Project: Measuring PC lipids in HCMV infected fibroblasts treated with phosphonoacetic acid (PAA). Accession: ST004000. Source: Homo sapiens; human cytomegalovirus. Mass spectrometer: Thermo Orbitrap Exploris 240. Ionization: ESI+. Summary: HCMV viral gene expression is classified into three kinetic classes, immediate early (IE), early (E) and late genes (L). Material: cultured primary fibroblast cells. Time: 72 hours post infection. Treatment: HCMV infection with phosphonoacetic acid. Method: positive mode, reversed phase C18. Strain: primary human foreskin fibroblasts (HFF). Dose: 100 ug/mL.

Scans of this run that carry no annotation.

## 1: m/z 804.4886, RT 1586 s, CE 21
804.4880,100
695.7342,22
462.5189,22
221.0997,21
89.0599,34

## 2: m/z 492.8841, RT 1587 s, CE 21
492.8824,5
436.6627,3
300.6992,2
252.2298,2
239.7736,2
226.8032,2
158.9637,14
115.0541,2
103.1311,6
102.1276,100
90.9296,3
85.1012,3

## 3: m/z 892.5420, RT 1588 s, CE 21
892.5421,100
840.7927,15
636.7488,13
483.6826,14
394.7734,12
247.9029,12
105.0698,29

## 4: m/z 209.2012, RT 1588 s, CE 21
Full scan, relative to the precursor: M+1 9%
209.2011,100
149.0231,2
92.9274,1
65.9130,1

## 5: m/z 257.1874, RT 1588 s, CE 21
257.1878,100
202.0889,6
195.0121,7

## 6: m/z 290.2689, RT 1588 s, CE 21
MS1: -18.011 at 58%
290.2688,100
110.8750,6
80.9291,8
63.9759,6

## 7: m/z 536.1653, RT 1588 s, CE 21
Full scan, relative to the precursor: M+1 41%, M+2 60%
536.1610,81
395.6185,60
321.1806,49
299.0623,100
234.3372,51
60.8279,52
57.5850,57

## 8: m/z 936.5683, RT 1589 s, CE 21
936.5706,100
904.7703,12
866.2635,12
609.3552,10
480.7378,13
350.0928,10
256.2682,10
224.9850,10
150.8974,13
133.0859,13
105.0699,17

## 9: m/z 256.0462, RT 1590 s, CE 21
256.0458,100
194.0091,67

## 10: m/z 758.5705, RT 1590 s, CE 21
758.5698,29
503.1062,43
429.0878,64
416.0366,14
415.0367,61
360.0294,11
359.0284,55
355.0695,58
341.0176,32
300.0620,17
299.0617,100
285.0102,11
281.0511,65
239.0947,21
225.0428,21
221.0843,36
184.0731,66
149.0447,34

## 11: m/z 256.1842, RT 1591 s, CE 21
256.1841,100
194.0092,12
88.0757,2

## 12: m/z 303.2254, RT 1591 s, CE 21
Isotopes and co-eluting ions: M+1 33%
237.1340,27
220.1221,16
181.1066,17
112.9079,16
102.1277,100
62.0353,20

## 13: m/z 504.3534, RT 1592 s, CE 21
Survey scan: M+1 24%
504.3532,20
335.8617,17
311.9705,16
307.7458,16
181.0094,17
102.1276,100
83.0806,14
80.0476,15

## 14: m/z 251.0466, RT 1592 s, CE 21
251.0467,100
245.0827,4
239.2121,3
223.0745,5
206.1781,5
191.1440,4
109.1010,5
98.9841,11
95.0858,4

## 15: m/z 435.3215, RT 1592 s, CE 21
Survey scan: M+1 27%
198.0292,94
133.3732,100
127.3984,93
113.5719,100
67.0552,86
59.0749,92

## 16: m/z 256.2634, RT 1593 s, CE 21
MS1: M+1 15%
256.2632,100
194.0093,4

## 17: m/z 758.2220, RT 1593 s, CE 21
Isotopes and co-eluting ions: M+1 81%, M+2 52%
758.2209,100
503.1103,13
429.0887,13
415.0381,13
398.4283,3
359.0285,14
355.0705,14
344.9766,5
341.0184,8
299.0617,31
295.1023,3
281.0513,14
239.0950,6
225.0424,5
221.0847,7
197.1489,3
184.0733,5
149.0447,10

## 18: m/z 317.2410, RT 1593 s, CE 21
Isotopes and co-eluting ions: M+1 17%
299.1631,43
107.1396,15
102.1278,100
53.0025,15

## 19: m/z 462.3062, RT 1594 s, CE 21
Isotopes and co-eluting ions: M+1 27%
399.1656,12
375.7485,12
162.1203,12
109.9790,13
87.9392,12
83.9858,12
74.8857,12
60.0808,100
57.8952,11

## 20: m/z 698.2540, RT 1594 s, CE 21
698.2596,100
577.2180,22
400.9689,31
295.1035,33
239.0950,31
221.0850,29
149.0453,24

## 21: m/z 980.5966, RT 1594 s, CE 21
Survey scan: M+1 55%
980.5936,100
874.3486,9
842.1131,8
738.3244,7
689.6861,8
640.3535,7
472.0261,8
437.4184,7
435.7095,8
334.9941,7
225.1275,13
133.0863,8
105.0700,18

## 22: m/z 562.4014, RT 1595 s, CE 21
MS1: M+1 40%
562.3967,14
311.3925,10
170.1847,13
88.1119,100
80.2783,11
63.6001,11
59.8210,9

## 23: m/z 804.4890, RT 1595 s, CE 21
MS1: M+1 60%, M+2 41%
804.4892,100
414.2698,6
225.1277,13
133.0860,20
129.1548,7
124.0999,7
105.0700,22
89.0598,12

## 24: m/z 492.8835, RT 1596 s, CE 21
492.8847,4
158.9642,7
103.1312,4
102.1277,100
85.1013,4

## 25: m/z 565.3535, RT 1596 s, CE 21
565.3547,100
557.3431,16
366.8680,13
317.1443,13
292.3477,12
276.8039,13
256.7781,11
190.2221,12
181.0428,13
133.0862,21
122.1417,12

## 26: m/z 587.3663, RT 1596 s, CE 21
587.3660,100
515.1268,19
133.0858,25
133.0328,17
117.0907,18
105.0699,68

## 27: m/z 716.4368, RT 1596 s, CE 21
716.4370,100
448.3233,10
263.0214,10
133.0860,27
105.0700,15
90.9687,10
89.0598,19

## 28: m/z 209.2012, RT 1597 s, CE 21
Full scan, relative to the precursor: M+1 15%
209.2011,100
203.0859,3
191.1790,1
149.0235,3
125.0964,1

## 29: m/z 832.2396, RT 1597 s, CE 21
832.2380,100
753.9872,6
686.3968,6
429.0869,6
359.0293,9
355.0701,57
341.0202,7
336.3075,8
304.7348,6
299.0616,21
281.0515,18
239.0957,8
221.0850,7
164.8665,6
149.0449,10
121.0837,7

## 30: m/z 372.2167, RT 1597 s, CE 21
356.0701,95
344.8392,85
324.3277,88
189.9863,70
102.9113,84
101.0542,74
92.8905,90
60.0808,100

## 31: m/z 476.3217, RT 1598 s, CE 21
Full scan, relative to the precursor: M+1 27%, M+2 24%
420.2420,16
393.7149,15
388.2212,15
337.3242,17
277.7599,17
203.0851,100
158.9642,58
74.0965,64

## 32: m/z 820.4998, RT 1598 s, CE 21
820.4985,100
449.3725,19
443.4958,16
200.2155,17
158.9638,18
134.0644,19
133.0862,23
105.0697,27
97.9130,17

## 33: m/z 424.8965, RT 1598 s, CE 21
424.8965,53
365.1938,41
288.9215,31
239.1485,32
158.9641,100
149.1890,16
60.0075,17
54.9324,15
50.9437,14
50.0667,13

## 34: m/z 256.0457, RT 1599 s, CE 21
256.0461,100
194.0093,72

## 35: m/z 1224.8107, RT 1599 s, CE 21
1210.6232,100
711.7122,97
531.1216,83
265.8193,82

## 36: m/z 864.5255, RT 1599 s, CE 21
864.5269,100
694.2137,8
622.2505,10
505.8001,9
266.7062,8
133.0859,11
120.9218,8
105.0698,17

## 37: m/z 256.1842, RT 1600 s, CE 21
256.1841,100
194.0092,10
88.0758,3

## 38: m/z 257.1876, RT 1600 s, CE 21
257.1880,100
195.0122,7
194.0093,4

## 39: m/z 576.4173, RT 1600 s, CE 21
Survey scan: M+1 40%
246.9791,15
203.0854,84
150.8135,14
103.1313,19
102.1277,100

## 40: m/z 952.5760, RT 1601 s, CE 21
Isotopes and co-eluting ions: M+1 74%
952.5781,100
703.9598,7
604.3908,6
498.9941,6
329.1897,11
292.0505,6
273.9664,6
225.1267,7
143.9325,7
133.0857,16
105.0697,15

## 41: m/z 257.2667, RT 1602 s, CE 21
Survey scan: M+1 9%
257.2668,100
195.0127,1

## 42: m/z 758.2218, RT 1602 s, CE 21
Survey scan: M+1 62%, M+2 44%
758.2218,100
564.3588,4
503.1086,18
429.0894,13
415.0353,20
402.8152,4
359.0291,18
355.0698,21
341.0169,10
299.0615,30
281.0510,18
225.0421,5
221.0841,4
199.0854,4
184.0736,10
167.0558,4
149.0449,11
102.1278,5

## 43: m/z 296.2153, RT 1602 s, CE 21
296.2157,100
207.1856,50
202.0656,2
125.1073,23
68.9807,1

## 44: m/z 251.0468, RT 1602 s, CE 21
251.0466,100
223.1225,2
223.0748,3
83.0793,2
61.8966,2

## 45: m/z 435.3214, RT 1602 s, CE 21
363.4323,86
288.8117,79
246.8956,73
117.1535,100
109.0476,85
70.8938,82
68.0281,94

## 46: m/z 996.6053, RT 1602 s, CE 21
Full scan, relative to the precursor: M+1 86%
996.6049,100
537.1112,6
451.9902,7
366.3515,7
329.1910,7
133.0860,20
129.9039,8
118.1129,6
105.0699,23

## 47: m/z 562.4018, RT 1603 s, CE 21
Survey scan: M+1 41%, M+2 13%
562.4016,35
520.7680,3
232.9142,3
191.1471,2
88.1121,100
82.9927,3

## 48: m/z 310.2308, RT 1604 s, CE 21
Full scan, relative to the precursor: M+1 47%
310.2311,100
207.1857,51
165.0367,3
150.1391,3
125.1072,24

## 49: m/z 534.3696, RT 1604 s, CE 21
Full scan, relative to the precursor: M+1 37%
534.3728,100
440.1383,12
322.3833,11
60.0808,87
56.9919,11

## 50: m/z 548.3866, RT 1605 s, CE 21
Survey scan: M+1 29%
548.3865,60
460.5636,7
303.2043,7
228.0649,7
203.0852,36
122.1654,6
74.0964,100
62.9158,7

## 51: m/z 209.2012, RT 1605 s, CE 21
209.2011,100
149.0235,3

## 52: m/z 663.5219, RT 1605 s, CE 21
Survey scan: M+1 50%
607.3920,91
551.3289,100
495.2655,69
364.2157,21
328.2867,18
288.0764,22
243.8297,19
104.1420,20
92.1244,20

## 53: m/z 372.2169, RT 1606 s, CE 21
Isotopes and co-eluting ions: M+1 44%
356.0703,100
283.2626,56
73.0466,59
72.0719,50
71.0414,66
68.0872,51
60.0808,82

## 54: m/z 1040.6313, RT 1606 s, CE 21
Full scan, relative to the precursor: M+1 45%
1040.6317,100
1029.0797,10
1014.3598,10
535.9095,9
365.1187,9
302.2526,9
284.2271,10
283.8699,8
247.9468,8
133.0860,28

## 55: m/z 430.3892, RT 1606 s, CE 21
430.3886,100
311.2948,45
247.2547,4
158.9640,61
143.9916,6
124.9607,4
90.8650,5
64.9775,6

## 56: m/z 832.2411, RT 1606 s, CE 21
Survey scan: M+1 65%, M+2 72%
581.9694,41
356.0721,79
355.0700,100
329.8945,31
299.0616,44
287.2890,30
281.0534,33
214.1219,35
158.9645,39
130.9512,35

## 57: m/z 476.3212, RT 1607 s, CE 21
420.2384,24
364.1749,79
363.1713,20
307.1089,16
158.9641,44
88.0190,12
74.0964,100

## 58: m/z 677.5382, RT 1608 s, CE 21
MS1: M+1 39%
624.7663,94
622.4415,90
530.8411,92
410.9890,92
287.9899,100
227.9912,89
154.1235,98
122.8950,86
119.1165,87

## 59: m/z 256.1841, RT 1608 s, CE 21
256.1844,100
194.0092,9

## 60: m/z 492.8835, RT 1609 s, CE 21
492.8829,2
203.0853,8
158.9642,4
103.1310,5
102.1277,100
85.1013,4

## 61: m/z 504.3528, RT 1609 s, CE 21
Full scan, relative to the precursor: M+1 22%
319.3946,9
308.9945,9
284.9463,9
244.8586,9
244.8429,10
138.1077,11
118.1052,9
110.8623,9
102.1276,100
61.8995,10
59.0411,10

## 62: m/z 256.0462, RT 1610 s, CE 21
256.0461,100
194.0093,46
88.0756,62

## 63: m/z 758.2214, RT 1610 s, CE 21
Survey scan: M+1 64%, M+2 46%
758.2217,100
522.2053,3
503.1093,10
429.0890,16
418.0470,3
415.0362,15
359.0279,16
355.0698,14
341.0179,7
299.0617,37
281.0513,12
239.0949,8
225.0426,10
221.0837,8
184.0734,14
167.0553,4
152.1509,3
149.0450,8

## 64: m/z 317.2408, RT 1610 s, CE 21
195.1429,14
185.0765,14
170.1125,14
131.0826,17
102.1278,100
93.0917,13
86.0038,12
68.9345,16
60.0759,14
59.9255,14

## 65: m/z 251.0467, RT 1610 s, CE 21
251.0467,100
223.0750,2
152.8974,1
57.0546,2
53.8937,1

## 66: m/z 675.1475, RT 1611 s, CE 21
675.1471,100
427.8496,6
230.9531,5
224.0199,18
167.9939,6
80.9475,5

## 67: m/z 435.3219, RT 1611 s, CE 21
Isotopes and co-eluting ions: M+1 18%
435.3238,89
401.8643,76
217.9079,77
162.7958,100
115.0556,74
108.1370,70

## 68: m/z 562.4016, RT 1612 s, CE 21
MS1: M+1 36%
562.4033,26
458.7542,5
360.8883,5
273.2486,4
245.2779,4
218.0223,4
158.9642,8
144.8587,5
142.8205,4
102.1374,4
88.1121,100

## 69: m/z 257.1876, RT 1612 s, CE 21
257.2668,100
257.1880,5
257.0497,1
256.2634,5

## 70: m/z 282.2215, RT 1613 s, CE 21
282.2218,100
193.2163,3
161.0413,3
152.9963,3

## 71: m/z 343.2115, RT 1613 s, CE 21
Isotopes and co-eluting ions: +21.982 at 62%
314.2181,61
304.1674,59
227.9374,59
157.0130,100
75.1001,61
69.9497,63
62.9872,60
52.0713,59

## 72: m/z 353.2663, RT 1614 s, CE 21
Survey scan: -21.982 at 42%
353.2663,100
336.7984,3
188.8249,3
158.9639,5
82.1085,4
80.9479,13
79.9384,3

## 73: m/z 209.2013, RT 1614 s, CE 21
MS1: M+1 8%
209.2011,100
149.0234,3

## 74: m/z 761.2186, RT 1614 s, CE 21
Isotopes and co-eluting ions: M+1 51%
761.2211,78
670.8465,6
657.4705,6
602.8008,6
358.2011,6
352.8986,8
233.2042,6
210.1967,6
203.0849,28
198.0323,6
192.0528,5
184.0734,100
